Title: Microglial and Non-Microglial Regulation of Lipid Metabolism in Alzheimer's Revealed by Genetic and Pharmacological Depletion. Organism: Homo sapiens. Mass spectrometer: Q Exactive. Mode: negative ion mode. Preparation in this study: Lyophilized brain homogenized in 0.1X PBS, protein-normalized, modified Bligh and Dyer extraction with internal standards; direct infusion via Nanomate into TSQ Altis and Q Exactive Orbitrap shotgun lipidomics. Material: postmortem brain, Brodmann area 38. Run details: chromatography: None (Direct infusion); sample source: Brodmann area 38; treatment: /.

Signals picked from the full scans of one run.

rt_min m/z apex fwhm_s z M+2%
0.96 586.309 7.2e4 5 - -
0.96 902.539 6.7e4 5 - -
0.96 697.456 6.6e4 7 - -
0.97 700.980 1.3e5 6 - -
0.97 646.608 9.2e4 4 - -
0.97 875.603 7.2e4 10 - -
0.97 788.499 7.1e4 7 - -
0.97 830.584 7.1e4 4 - -
0.97 627.526 6.8e4 3 - -
0.97 685.584 6.8e4 7 - -
0.97 919.664 5.5e4 6 - -
0.97 625.249 5.4e4 6 - -
0.99 719.480 4.9e4 4 - -
0.99 772.479 6.7e4 4 - -
0.99 700.410 6.6e4 6 - -
0.99 847.636 6.1e4 5 - -
0.99 686.965 6.0e4 4 - -
0.99 619.379 5.3e4 3 - -
0.99 790.494 5.3e4 6 - -
0.99 827.449 5.0e4 4 - -
0.99 723.510 4.9e4 4 - -
1.00 885.585 1.2e5 6 - -
1.00 602.514 9.4e4 7 - -
1.00 906.651 8.3e4 4 - -
1.00 761.545 7.4e4 6 - -
1.00 701.524 7.3e4 3 - -
1.00 804.560 6.8e4 3 - -
1.00 732.475 6.4e4 7 - -
1.00 731.990 5.4e4 4 - -
1.00 741.515 5.2e4 5 - -
1.00 930.662 3.2e4 5 - -
1.00 601.520 2.7e4 5 - -
1.01 793.495 1.6e5 3 - -
1.01 768.539 1.1e5 6 - -
1.01 862.646 9.4e4 2 - -
1.01 896.557 7.4e4 8 - -
1.01 916.610 6.7e4 4 - -
1.01 906.513 6.5e4 12 - -
1.01 563.518 6.2e4 5 - -
1.07 580.859 1.0e5 6 - -
